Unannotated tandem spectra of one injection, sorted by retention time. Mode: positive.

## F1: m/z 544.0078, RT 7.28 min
89.060; 6
102.066; 4
118.083; 4
133.088; 6
144.079; 4
177.116; 4
199.124; 3
210.116; 4
232.134; 4
233.114; 3
235.797; 3
248.125; 4
295.149; 3
323.196; 4
324.191; 3
369.723; 4
375.222; 4
378.205; 3
387.212; 3
413.937; 3
428.314; 5
483.072; 4
511.823; 4
522.006; 3
536.680; 4
537.319; 5
540.854; 4
541.356; 6
541.998; 5
542.354; 5
544.006; 100

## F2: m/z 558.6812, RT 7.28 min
89.063; 13
133.090; 11
147.063; 5
163.112; 5
177.111; 7
243.153; 14
254.139; 6
261.121; 6
271.078; 7
277.094; 5
298.163; 5
310.871; 6
354.912; 9
362.986; 8
366.264; 7
441.336; 5
441.365; 5
483.370; 5
531.366; 5
538.397; 7
539.315; 6
542.002; 5
542.721; 6
556.681; 8
557.010; 15
558.679; 100

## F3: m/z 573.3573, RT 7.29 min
133.087; 6
165.035; 5
166.089; 10
232.125; 5
237.007; 5
303.998; 4
315.007; 7
344.751; 6
354.326; 4
366.267; 6
404.124; 6
491.936; 7
510.872; 4
511.817; 4
551.362; 10
558.686; 7
571.328; 7
571.364; 10
573.359; 100

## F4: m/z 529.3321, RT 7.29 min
133.085; 22
187.035; 6
213.081; 7
229.156; 6
242.032; 8
274.154; 6
276.155; 8
282.014; 5
283.148; 5
300.238; 15
319.230; 6
322.749; 9
332.693; 7
341.301; 8
341.767; 9
357.339; 6
393.163; 8
393.305; 7
436.212; 7
437.227; 8
485.423; 6
491.798; 8
504.296; 7
511.438; 9
526.423; 8
527.309; 10
527.385; 18
527.637; 8
529.329; 100

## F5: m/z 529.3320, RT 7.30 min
117.070; 10
133.087; 6
185.981; 5
189.041; 7
191.189; 6
210.148; 9
245.976; 6
248.044; 8
296.185; 7
325.247; 5
333.280; 5
345.161; 5
357.343; 6
377.194; 5
418.908; 6
419.334; 9
420.322; 5
427.324; 7
439.228; 5
444.307; 6
468.113; 5
487.236; 15
493.240; 7
507.290; 6
527.330; 9
527.384; 5
529.330; 100

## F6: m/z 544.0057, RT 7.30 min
89.053; 14
97.064; 11
107.073; 9
117.067; 8
135.119; 10
190.122; 13
193.086; 8
232.154; 17
298.176; 13
317.713; 11
322.249; 9
333.211; 20
365.148; 8
388.288; 9
411.297; 8
476.946; 8
488.221; 8
489.189; 8
494.020; 10
531.616; 10
541.357; 16
541.996; 15
542.327; 9
542.415; 8
543.999; 100

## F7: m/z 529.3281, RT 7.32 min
83.086; 6
134.081; 6
151.114; 5
169.196; 5
177.107; 10
181.197; 5
195.998; 8
212.993; 5
254.138; 8
268.024; 6
313.273; 5
355.304; 5
358.710; 7
380.053; 5
395.231; 8
403.164; 6
420.319; 6
441.237; 5
443.290; 6
471.257; 7
487.250; 13
511.604; 9
515.364; 5
526.367; 5
526.860; 8
527.332; 12
529.332; 100

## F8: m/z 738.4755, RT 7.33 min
97.027; 2
97.098; 2
99.119; 3
111.079; 3
113.050; 1
122.063; 3
175.098; 2
177.119; 2
203.123; 2
221.142; 2
251.120; 2
274.877; 2
284.276; 2
332.956; 2
356.284; 2
391.173; 2
410.298; 2
419.326; 3
453.295; 2
486.309; 2
494.799; 2
499.239; 2
529.999; 2
638.781; 2
675.458; 2
694.086; 2
727.479; 4
728.014; 3
728.497; 2
728.582; 3
735.479; 2
735.530; 5
735.998; 18
736.082; 3
736.499; 9
738.475; 100

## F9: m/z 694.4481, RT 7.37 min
89.022; 2
89.060; 5
97.105; 2
117.088; 1
175.112; 1
188.103; 3
221.130; 1
238.163; 3
276.162; 2
283.263; 1
287.189; 2
289.238; 1
314.294; 2
322.180; 1
333.193; 2
355.788; 1
371.223; 1
397.273; 1
419.321; 3
441.281; 2
451.295; 2
453.332; 2
529.309; 2
558.823; 1
612.160; 1
642.008; 2
644.111; 2
671.301; 1
672.484; 1
683.963; 1
689.049; 1
691.444; 4
691.505; 3
691.961; 10
692.470; 5
694.448; 100

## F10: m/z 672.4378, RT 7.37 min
89.057; 3
89.077; 1
117.020; 2
124.081; 5
133.085; 3
155.098; 2
156.176; 1
170.119; 2
177.110; 6
178.120; 1
184.110; 1
221.146; 3
232.118; 2
283.268; 5
284.263; 2
323.163; 1
353.230; 2
363.783; 2
377.212; 2
419.336; 1
442.893; 2
450.347; 1
465.312; 2
560.842; 1
607.029; 1
653.483; 2
661.938; 2
669.951; 6
670.461; 6
672.435; 100

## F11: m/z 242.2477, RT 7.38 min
184.979; 5
242.247; 100

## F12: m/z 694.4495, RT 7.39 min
89.056; 2
131.072; 4
133.088; 5
155.098; 2
160.074; 2
160.108; 2
199.126; 5
203.126; 2
210.115; 2
221.138; 3
232.128; 2
254.145; 3
260.179; 2
293.201; 2
295.150; 2
308.185; 2
313.312; 2
333.108; 2
416.332; 2
419.311; 2
441.813; 2
567.286; 2
572.335; 2
577.225; 2
584.580; 2
628.810; 2
655.602; 2
661.947; 3
662.011; 2
683.440; 3
684.460; 2
689.564; 2
691.436; 2
691.969; 11
692.465; 11
694.448; 100

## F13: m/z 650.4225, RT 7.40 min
87.035; 2
89.061; 2
113.131; 1
117.094; 1
133.086; 3
155.113; 2
155.184; 1
164.125; 1
170.024; 2
177.106; 3
199.133; 2
221.133; 1
243.150; 1
265.166; 1
276.158; 1
283.266; 4
344.255; 1
353.210; 1
401.367; 1
409.314; 2
464.369; 1
600.940; 2
612.342; 2
613.905; 1
639.438; 2
639.510; 1
639.926; 1
640.407; 2
644.174; 1
646.873; 1
647.464; 3
647.935; 4
648.446; 6
650.422; 100

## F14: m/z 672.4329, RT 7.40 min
80.055; 1
85.094; 1
124.081; 2
131.085; 2
133.082; 2
147.096; 2
177.108; 1
199.093; 1
199.125; 1
221.136; 1
283.264; 2
289.160; 1
311.761; 1
313.268; 1
322.726; 1
334.730; 2
347.174; 2
347.656; 1
376.088; 2
419.261; 2
450.160; 2
463.786; 1
518.308; 2
549.345; 2
557.011; 1
560.335; 3
571.447; 1
584.254; 2
615.409; 3
635.383; 1
644.367; 1
649.405; 2
669.443; 2
669.967; 7
670.462; 4
672.435; 100

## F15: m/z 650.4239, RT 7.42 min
89.061; 5
131.069; 1
133.088; 3
139.072; 1
145.015; 1
161.120; 2
177.111; 2
198.892; 1
199.128; 3
221.140; 2
225.255; 1
243.142; 1
254.135; 2
265.164; 1
283.266; 1
289.163; 1
355.231; 1
375.193; 2
388.286; 1
495.215; 1
527.195; 1
583.012; 1
599.350; 2
603.447; 1
617.387; 1
625.481; 1
628.668; 1
642.925; 1
647.419; 1
647.721; 2
647.946; 11
648.232; 1
648.474; 7
650.424; 100

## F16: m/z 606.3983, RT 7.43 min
89.062; 5
113.132; 1
117.089; 1
133.083; 2
155.097; 3
161.127; 1
177.112; 5
178.115; 1
199.125; 1
210.112; 2
211.143; 1
221.140; 1
222.133; 1
226.262; 1
232.131; 1
243.151; 2
265.165; 1
283.263; 2
309.193; 2
344.254; 1
364.280; 2
391.202; 1
483.265; 1
485.371; 2
499.689; 2
525.311; 1
529.321; 1
543.353; 2
591.366; 1
595.396; 2
595.911; 2
598.323; 1
603.415; 2
603.481; 4
604.437; 2
606.395; 100

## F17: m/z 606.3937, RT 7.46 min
85.076; 1
89.061; 2
124.084; 2
133.097; 2
135.003; 2
177.098; 2
178.112; 1
201.018; 1
245.140; 1
265.165; 4
283.258; 2
290.156; 1
313.207; 2
320.185; 2
321.114; 2
344.265; 2
408.993; 1
428.306; 1
437.245; 1
459.283; 2
463.325; 2
479.301; 2
547.367; 2
567.552; 2
573.405; 2
603.374; 3
603.412; 3
603.873; 1
603.910; 7
604.421; 5
604.462; 4
606.394; 100

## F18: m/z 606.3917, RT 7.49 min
87.037; 2
89.059; 6
159.102; 4
161.041; 2
177.109; 3
189.089; 4
189.160; 3
210.107; 2
237.032; 2
254.141; 5
294.287; 2
309.280; 4
319.010; 3
343.159; 2
366.223; 3
407.245; 2
419.222; 3
419.372; 2
432.720; 2
435.356; 3
452.214; 3
483.280; 2
518.835; 2
532.313; 2
562.354; 2
562.849; 3
566.999; 2
573.374; 3
586.289; 2
595.351; 2
595.402; 3
603.402; 4
603.447; 3
603.896; 9
604.408; 8
606.393; 100

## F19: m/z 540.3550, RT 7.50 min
83.084; 2
117.090; 1
124.091; 3
133.089; 5
146.091; 1
155.098; 2
164.107; 2
165.114; 1
177.117; 2
225.249; 1
254.139; 2
273.128; 2
285.011; 2
289.161; 2
299.065; 2
309.199; 2
311.098; 2
322.242; 2
343.087; 1
356.075; 1
409.224; 2
421.336; 1
441.140; 2
471.312; 2
476.984; 2
496.410; 2
521.317; 1
529.889; 2
536.331; 1
537.379; 1
537.883; 4
538.373; 2
538.453; 2
540.357; 100

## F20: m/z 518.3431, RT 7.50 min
89.058; 8
113.063; 3
115.081; 4
134.097; 3
141.051; 3
155.180; 3
160.980; 3
177.118; 10
187.944; 3
221.076; 3
221.135; 4
222.147; 3
269.077; 5
290.200; 4
309.208; 3
322.229; 3
344.974; 3
395.738; 4
459.276; 4
473.128; 3
480.316; 3
485.361; 5
486.035; 5
507.356; 7
507.850; 10
508.564; 5
513.915; 5
515.337; 3
515.388; 8
516.382; 4
518.345; 100

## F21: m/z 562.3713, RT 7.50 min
89.057; 2
133.087; 5
166.091; 3
177.112; 6
188.104; 3
206.057; 2
216.921; 2
248.980; 1
262.023; 2
269.294; 2
278.098; 2
307.173; 1
309.046; 2
344.755; 3
383.321; 2
428.936; 2
432.006; 2
434.745; 2
481.370; 2
507.357; 2
510.064; 2
512.050; 2
529.853; 2
547.418; 2
548.339; 2
551.389; 4
559.112; 2
559.364; 4
559.427; 3
560.127; 2
560.387; 4
562.369; 100

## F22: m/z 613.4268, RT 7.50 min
199.121; 2
205.085; 3
228.128; 3
231.123; 3
274.973; 2
293.229; 2
347.189; 2
354.280; 2
358.757; 2
391.330; 2
424.327; 2
427.353; 3
438.321; 3
439.242; 3
497.356; 3
501.011; 5
547.004; 3
554.240; 3
557.336; 3
565.424; 3
576.410; 2
584.380; 4
584.418; 4
585.395; 3
589.016; 4
592.410; 3
596.761; 4
611.399; 3
611.478; 2
613.432; 100

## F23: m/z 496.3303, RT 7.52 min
80.948; 1
85.105; 2
89.059; 9
90.064; 2
117.090; 3
124.080; 2
133.091; 6
153.163; 2
177.113; 4
184.070; 2
211.106; 2
219.125; 4
223.969; 1
243.158; 5
313.282; 2
313.321; 4
322.744; 2
346.113; 1
362.222; 2
366.767; 2
369.327; 2
373.203; 2
373.720; 2
378.005; 2
410.156; 2
459.804; 2
461.818; 2
477.392; 1
493.323; 3
494.295; 1
496.331; 100

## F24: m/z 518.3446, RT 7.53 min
85.102; 3
95.086; 2
102.070; 3
116.946; 3
124.080; 3
131.070; 2
133.084; 4
146.093; 3
163.028; 2
209.764; 2
210.196; 2
227.060; 3
309.281; 5
313.292; 2
323.233; 3
326.993; 2
393.208; 3
441.275; 2
493.882; 2
507.358; 4
507.847; 2
510.170; 2
510.230; 2
515.841; 2
516.292; 2
518.344; 100

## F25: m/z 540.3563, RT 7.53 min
85.091; 4
101.062; 3
107.058; 3
128.959; 4
133.086; 5
135.001; 3
177.111; 8
184.067; 3
185.215; 3
188.107; 4
190.953; 2
210.123; 4
221.135; 3
254.143; 4
261.172; 3
263.127; 2
277.097; 3
277.161; 4
299.195; 2
310.310; 3
322.245; 4
354.219; 3
366.812; 5
390.003; 2
397.934; 2
409.153; 2
417.738; 5
508.291; 2
509.376; 3
519.895; 2
525.288; 2
537.852; 6
538.392; 4
540.356; 100

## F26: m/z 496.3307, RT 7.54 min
89.060; 6
90.065; 2
117.090; 2
124.083; 2
127.149; 2
133.088; 5
166.088; 2
177.112; 11
195.058; 2
208.131; 2
221.139; 2
225.258; 2
233.079; 1
240.219; 1
269.294; 2
280.972; 2
297.245; 2
313.180; 2
313.264; 2
313.317; 2
322.778; 1
323.252; 2
352.053; 2
368.333; 2
373.224; 2
485.833; 1
487.341; 2
493.312; 3
493.830; 3
494.355; 2
496.328; 100

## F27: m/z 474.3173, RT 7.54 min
80.943; 3
85.101; 5
106.050; 5
128.153; 6
145.142; 3
151.100; 7
155.177; 3
161.123; 7
181.194; 4
188.098; 6
220.899; 4
221.139; 4
235.967; 5
306.282; 7
310.280; 5
352.222; 7
361.172; 3
402.988; 3
448.073; 7
471.332; 4
471.816; 3
472.277; 5
474.314; 100

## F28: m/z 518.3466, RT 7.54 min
82.943; 3
89.060; 10
107.068; 3
133.091; 4
153.007; 4
177.110; 2
210.120; 3
221.138; 3
227.132; 2
270.866; 3
276.152; 4
279.824; 2
283.075; 3
287.265; 2
309.285; 2
313.278; 2
330.185; 2
345.160; 4
363.173; 3
367.281; 3
390.659; 4
395.737; 2
471.332; 3
490.063; 2
501.342; 2
518.344; 100

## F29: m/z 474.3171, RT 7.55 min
89.059; 12
114.136; 5
133.084; 7
166.098; 5
177.116; 2
178.123; 4
193.202; 4
199.148; 2
220.926; 6
253.128; 3
349.261; 2
359.281; 3
415.021; 3
428.315; 3
440.337; 2
463.323; 3
472.690; 3
474.314; 100

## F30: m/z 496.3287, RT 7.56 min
85.061; 5
133.087; 12
166.089; 5
168.108; 6
188.099; 4
255.023; 3
311.054; 7
328.307; 6
437.260; 3
440.340; 4
443.287; 3
482.280; 4
496.331; 100

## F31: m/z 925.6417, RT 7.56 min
101.067; 4
159.100; 5
193.091; 6
245.112; 4
314.276; 4
329.157; 4
367.310; 4
431.944; 4
433.048; 3
453.952; 4
469.368; 5
475.014; 4
489.835; 5
501.898; 4
521.315; 3
644.004; 7
645.630; 5
675.979; 4
677.982; 4
825.240; 4
867.491; 3
884.900; 4
921.997; 11
923.002; 4
925.647; 100

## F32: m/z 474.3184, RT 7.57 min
80.949; 5
89.060; 6
102.066; 6
117.066; 3
155.098; 9
162.135; 4
177.108; 3
188.097; 6
199.121; 5
210.117; 4
241.180; 6
254.139; 4
296.014; 4
307.106; 3
333.188; 3
362.201; 4
363.052; 4
378.118; 6
425.352; 3
426.996; 4
430.999; 4
456.161; 5
463.316; 4
471.809; 4
474.316; 100

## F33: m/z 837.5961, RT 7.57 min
80.947; 3
135.117; 3
137.091; 2
184.060; 2
189.055; 4
299.115; 3
382.006; 2
394.354; 2
396.248; 2
497.366; 2
515.439; 2
523.326; 2
533.292; 2
594.390; 2
651.537; 2
689.001; 2
801.570; 2
823.014; 2
833.489; 2
835.506; 2
837.590; 100

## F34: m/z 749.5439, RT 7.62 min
127.149; 2
157.082; 2
254.924; 2
317.000; 3
331.165; 3
343.222; 2
388.923; 2
405.018; 2
421.345; 2
449.308; 3
464.947; 2
521.135; 2
535.399; 2
563.339; 2
568.453; 2
683.059; 3
704.264; 2
708.399; 2
714.171; 2
745.508; 2
745.553; 2
747.562; 4
749.535; 100

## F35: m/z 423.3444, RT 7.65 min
125.030; 7
128.128; 15
159.976; 6
263.894; 6
309.213; 6
381.344; 6
423.348; 100

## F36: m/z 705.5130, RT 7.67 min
166.128; 3
181.086; 2
231.062; 3
302.961; 2
307.833; 3
345.947; 2
346.970; 3
380.281; 2
423.350; 2
425.331; 2
445.023; 2
473.203; 2
519.339; 2
546.172; 4
595.319; 2
621.714; 2
644.961; 2
660.223; 2
675.198; 2
696.442; 2
701.106; 2
702.452; 3
702.550; 2
702.619; 3
702.749; 3
703.436; 3
703.512; 3
705.516; 100

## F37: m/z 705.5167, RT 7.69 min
87.045; 3
160.120; 2
238.149; 3
304.173; 2
355.069; 3
372.227; 3
402.300; 2
473.104; 2
522.385; 2
639.991; 2
641.409; 3
643.167; 2
643.996; 2
644.071; 2
661.265; 2
662.292; 2
671.456; 2
685.749; 4
701.506; 3
701.560; 2
703.482; 5
703.660; 3
705.510; 100

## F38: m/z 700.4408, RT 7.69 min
133.086; 31
210.114; 40
223.022; 17
227.122; 24
254.143; 19
328.119; 16
337.086; 25
391.105; 14
421.355; 14
423.334; 22
451.244; 14
461.253; 19
476.186; 21
519.427; 15
551.316; 15
641.025; 16
646.388; 19
679.188; 17
683.549; 14
698.786; 17
700.442; 100

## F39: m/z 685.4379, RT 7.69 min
93.944; 9
146.096; 8
177.114; 8
189.114; 8
217.896; 7
221.139; 17
230.958; 7
232.130; 7
243.831; 7
260.127; 7
283.162; 7
286.983; 11
313.309; 5
325.170; 5
328.211; 12
353.302; 7
418.862; 5
475.322; 6
509.334; 7
619.002; 7
637.362; 7
639.525; 5
643.131; 5
657.426; 6
671.608; 7
678.090; 8
682.341; 9
683.518; 20
683.771; 14
685.443; 100

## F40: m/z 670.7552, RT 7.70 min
90.062; 20
138.003; 13
140.897; 11
171.099; 18
175.101; 21
177.115; 16
188.102; 13
236.155; 12
238.117; 9
245.156; 11
263.051; 13
265.166; 15
285.172; 12
311.286; 20
333.974; 12
342.835; 11
397.229; 16
423.246; 11
437.095; 11
540.080; 14
574.555; 9
607.002; 11
613.599; 18
614.312; 17
617.458; 11
625.291; 11
638.482; 18
642.834; 27
647.594; 14
653.063; 9
656.123; 12
661.396; 10
664.006; 9
664.102; 14
667.382; 10
670.757; 100
